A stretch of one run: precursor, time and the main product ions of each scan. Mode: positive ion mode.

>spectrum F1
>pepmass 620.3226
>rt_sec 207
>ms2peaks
540.006 <999>
477.989 <391>
558.016 <378>
475.993 <219>
393.971 <172>
455.987 <163>
413.978 <134>
415.972 <124>
541.007 <118>
169.097 <105>
141.102 <102>
331.953 <77>
156.077 <70>
351.962 <69>
289.942 <61>
536.276 <61>
481.240 <53>
457.984 <50>
373.962 <39>
395.968 <39>
353.957 <39>
559.022 <37>

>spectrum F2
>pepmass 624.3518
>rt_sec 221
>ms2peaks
622.029 <999>
540.006 <101>
477.989 <38>
558.016 <32>

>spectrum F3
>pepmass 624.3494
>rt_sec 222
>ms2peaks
622.029 <999>
540.007 <106>
477.990 <38>
558.017 <38>
475.994 <23>

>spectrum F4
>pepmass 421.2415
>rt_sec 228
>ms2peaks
421.242 <999>
131.004 <48>
167.022 <36>
149.011 <27>
377.021 <23>

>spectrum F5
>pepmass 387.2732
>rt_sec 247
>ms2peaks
205.131 <999>
178.121 <234>
206.135 <131>
196.130 <29>

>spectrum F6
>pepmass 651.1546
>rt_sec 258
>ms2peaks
271.059 <999>
272.065 <196>
337.105 <75>
273.066 <42>

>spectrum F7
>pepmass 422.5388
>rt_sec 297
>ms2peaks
149.014 <999>
131.003 <628>
167.024 <322>
98.976 <176>

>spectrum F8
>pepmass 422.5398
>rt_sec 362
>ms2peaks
131.004 <999>
167.023 <734>
149.011 <722>
98.975 <343>

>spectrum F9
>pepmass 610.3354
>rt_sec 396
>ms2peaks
337.274 <999>
338.276 <239>
220.038 <134>
158.078 <42>
339.278 <38>
176.092 <36>
263.233 <25>
238.050 <23>
109.100 <21>

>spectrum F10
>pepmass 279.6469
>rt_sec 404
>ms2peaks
184.074 <999>
125.000 <639>
104.107 <273>
147.044 <231>
198.966 <220>
240.099 <219>
86.097 <177>
131.001 <140>
136.931 <140>
154.944 <128>
180.956 <121>
216.979 <108>
181.027 <106>
98.986 <103>
166.062 <102>
172.953 <102>
146.997 <95>
148.043 <93>
217.986 <92>
112.991 <86>
149.012 <85>
257.107 <82>

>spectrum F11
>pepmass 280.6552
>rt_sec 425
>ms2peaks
184.073 <999>
125.000 <527>
240.097 <311>
198.970 <248>
104.107 <243>
216.979 <202>
172.953 <175>
162.948 <171>
180.957 <163>
86.098 <159>
181.026 <141>
131.002 <131>
146.997 <107>
154.940 <106>
139.029 <102>
136.932 <98>
199.975 <79>
115.980 <75>
118.923 <71>
128.987 <70>

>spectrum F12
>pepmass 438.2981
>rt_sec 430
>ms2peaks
266.284 <999>
284.296 <203>
267.288 <193>
438.299 <104>
155.011 <56>
364.259 <53>
420.288 <51>
285.300 <36>

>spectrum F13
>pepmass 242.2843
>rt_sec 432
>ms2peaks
242.283 <999>
85.102 <178>

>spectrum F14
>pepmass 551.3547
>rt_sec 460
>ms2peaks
551.355 <999>
184.073 <101>
185.077 <17>
337.207 <11>
478.332 <9>
343.200 <7>

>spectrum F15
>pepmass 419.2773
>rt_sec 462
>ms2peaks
297.280 <999>
419.277 <559>
298.282 <282>
416.375 <68>
417.379 <50>
297.216 <34>
149.008 <30>
131.002 <27>
339.221 <27>
299.280 <26>
184.066 <25>

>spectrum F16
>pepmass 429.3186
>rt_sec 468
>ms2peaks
429.319 <999>
309.277 <247>
310.281 <106>
427.324 <27>

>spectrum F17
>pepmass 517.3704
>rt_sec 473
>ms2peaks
517.372 <999>
184.075 <163>
478.324 <31>
337.199 <29>

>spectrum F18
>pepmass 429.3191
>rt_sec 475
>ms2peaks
429.320 <999>
309.276 <163>
311.299 <59>

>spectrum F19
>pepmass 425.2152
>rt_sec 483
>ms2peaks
85.030 <999>
311.295 <578>
369.301 <355>
425.213 <225>
144.103 <200>
267.268 <104>
365.194 <56>
281.137 <55>
370.299 <50>
95.087 <28>
129.080 <27>
285.285 <27>
109.098 <26>
71.087 <25>
366.196 <24>
137.132 <21>

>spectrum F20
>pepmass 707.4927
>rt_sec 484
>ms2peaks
707.492 <999>
184.073 <79>
185.075 <11>
133.087 <10>
478.335 <9>
89.063 <8>

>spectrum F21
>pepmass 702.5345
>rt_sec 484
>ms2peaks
133.087 <999>
184.073 <989>
177.111 <663>
503.306 <651>
89.061 <503>
702.528 <401>
504.301 <185>
221.135 <156>
337.271 <147>
309.189 <95>
175.101 <86>
644.007 <84>

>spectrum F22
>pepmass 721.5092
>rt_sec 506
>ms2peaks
721.509 <999>
184.074 <542>
185.076 <75>
337.270 <72>
335.258 <47>
177.114 <37>
279.265 <35>

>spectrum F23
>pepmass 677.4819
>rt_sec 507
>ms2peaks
677.482 <999>
184.075 <109>
365.139 <12>
185.083 <12>

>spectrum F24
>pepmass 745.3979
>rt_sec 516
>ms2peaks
384.194 <999>
603.535 <566>
385.197 <273>
604.539 <242>
184.074 <150>
272.069 <100>
605.541 <56>
386.199 <41>
306.279 <30>
263.238 <28>
402.205 <28>

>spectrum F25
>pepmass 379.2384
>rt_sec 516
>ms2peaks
232.075 <999>
250.086 <295>
204.080 <216>
233.079 <212>
105.034 <91>
251.090 <56>
205.079 <34>
206.099 <23>
207.083 <20>

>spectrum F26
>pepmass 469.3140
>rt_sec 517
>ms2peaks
469.313 <999>
466.533 <135>
467.537 <76>
467.332 <9>
325.194 <9>

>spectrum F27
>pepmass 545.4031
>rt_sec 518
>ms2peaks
545.401 <999>
184.073 <160>
543.365 <66>
124.998 <29>

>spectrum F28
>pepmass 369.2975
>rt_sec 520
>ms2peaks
369.296 <999>
184.073 <117>
326.289 <61>
268.301 <54>
264.271 <37>
265.277 <35>
124.998 <34>
185.084 <31>

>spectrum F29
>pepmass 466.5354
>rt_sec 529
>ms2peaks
466.535 <999>
242.280 <21>

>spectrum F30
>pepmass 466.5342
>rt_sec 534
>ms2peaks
466.535 <999>
184.075 <25>

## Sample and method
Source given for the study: food metagenome
Acquired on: maXis
Extract: ethanol
Method: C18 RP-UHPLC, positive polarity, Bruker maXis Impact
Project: GFOP - Food - Plate5 meat
Tags: Global FoodOmics, food, metabolome, meat, raw, microbiome
